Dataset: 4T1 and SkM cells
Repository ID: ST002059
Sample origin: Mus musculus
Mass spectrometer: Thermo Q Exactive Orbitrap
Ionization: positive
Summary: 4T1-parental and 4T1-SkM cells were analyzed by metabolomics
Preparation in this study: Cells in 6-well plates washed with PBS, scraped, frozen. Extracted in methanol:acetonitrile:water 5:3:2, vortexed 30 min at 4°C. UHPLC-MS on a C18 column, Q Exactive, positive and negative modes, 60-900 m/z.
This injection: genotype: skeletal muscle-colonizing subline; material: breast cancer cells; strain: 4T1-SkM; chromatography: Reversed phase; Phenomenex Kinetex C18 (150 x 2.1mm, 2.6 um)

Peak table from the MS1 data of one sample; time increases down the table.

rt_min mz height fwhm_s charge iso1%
1.76 142.991 6.8e4 10 - -
1.76 236.957 6.2e4 9 - -
1.76 119.037 4.8e4 3 - -
1.77 313.154 2.9e5 1 - -
1.77 98.014 2.4e5 13 - -
1.77 117.960 2.4e5 11 - -
1.77 166.991 2.3e5 5 - -
1.77 159.084 1.8e5 4 - -
1.77 125.530 1.6e5 6 - -
1.77 320.207 1.6e5 3 - -
1.77 112.967 1.3e5 14 - -
1.77 158.118 1.1e5 2 - -
1.77 195.088 1.0e5 73 - -
1.77 164.067 7.8e4 3 - -
1.77 185.989 7.1e4 5 - -
1.77 192.022 6.6e4 3 - -
1.77 80.948 6.5e4 3 - -
1.77 347.217 6.2e4 1 - -
1.77 140.951 5.9e4 3 - -
1.77 224.012 5.9e4 3 - -
1.77 149.988 5.8e4 3 - -
1.77 224.988 5.1e4 3 - -
1.77 142.984 4.8e4 2 - -
1.77 118.028 4.7e4 2 - -
1.77 137.038 4.5e4 2 - -
1.77 99.080 4.1e4 3 - -
1.77 208.039 3.8e5 4 - -
1.77 178.991 3.4e5 5 - -
1.77 130.522 3.2e5 4 - -
1.77 109.022 2.9e5 5 - -
1.77 160.984 2.7e5 9 - -
1.77 181.988 2.5e5 4 - -
1.77 238.201 2.2e5 2 - -
1.77 193.143 2.0e5 2 - -
1.77 140.996 1.7e5 10 - -
1.77 152.995 1.3e5 6 - -
1.77 150.996 1.2e5 5 - -
1.77 202.509 1.1e5 3 - -
1.77 195.020 1.0e5 10 - -
1.77 184.486 9.5e4 5 - -
1.77 167.034 9.5e4 2 - -
1.77 182.022 9.1e4 10 - -
1.77 124.544 8.9e4 5 - -
1.77 190.050 8.6e4 3 - -
1.77 140.986 5.7e4 12 - -
1.77 133.993 5.0e4 3 - -
1.77 155.991 4.0e4 2 - -
1.78 89.507 2.9e5 4 - -
1.78 174.957 2.5e5 5 - -
1.78 102.533 1.9e5 10 - -
1.78 125.096 1.5e5 2 - -
1.78 228.007 1.4e5 5 - -
1.78 153.091 1.4e5 2 - -
1.78 143.981 1.2e5 12 - -
1.78 123.040 1.1e5 54 - -
1.78 132.032 9.9e4 3 - -
1.78 183.102 9.4e4 5 - -
1.78 118.032 8.0e4 6 - -
1.78 147.031 7.9e4 9 - -
1.78 188.979 7.4e4 7 - -
1.78 143.959 6.8e4 16 - -
1.78 247.468 6.1e4 5 - -
1.78 125.972 5.6e4 8 - -
1.78 237.020 5.5e4 8 - -
1.78 199.181 4.9e4 3 - -
1.78 171.149 4.5e5 75 - -
1.78 123.049 4.1e5 6 - -
1.78 215.983 3.8e5 4 - -
1.78 94.045 3.6e5 52 - -
1.78 226.012 3.6e5 4 - -
1.78 217.979 1.7e5 4 - -
1.78 69.045 1.6e5 10 - -
1.78 157.989 1.5e5 6 - -
1.78 176.143 1.2e5 4 - -
1.78 199.015 8.7e4 10 - -
1.78 125.060 8.5e4 3 - -
1.78 69.994 8.1e4 8 - -
1.78 168.999 7.8e4 5 - -
1.78 85.067 7.3e4 2 - -
1.78 260.185 7.3e4 1 - -
1.78 185.983 7.3e4 12 - -
1.78 363.237 7.3e4 2 - -
1.78 214.012 6.3e4 2 - -
1.78 219.976 5.9e4 3 - -
1.78 208.191 5.9e4 7 - -
1.78 90.977 5.4e4 2 - -
1.78 88.039 4.1e4 1 - -
1.79 132.035 4.4e5 4 - -
1.79 91.505 3.8e5 4 - -
1.79 110.522 3.3e5 3 - -
1.79 88.076 3.0e5 12 - -
1.79 196.017 2.5e5 9 - -
1.79 72.081 1.4e5 9 - -
1.79 89.008 1.3e5 9 - -
1.79 130.533 1.1e5 11 - -
1.79 290.196 1.1e5 4 - -
1.79 176.953 1.0e5 7 - -
1.79 98.961 1.0e5 9 - -
1.79 337.125 1.0e5 2 - -
1.79 113.518 9.2e4 4 - -
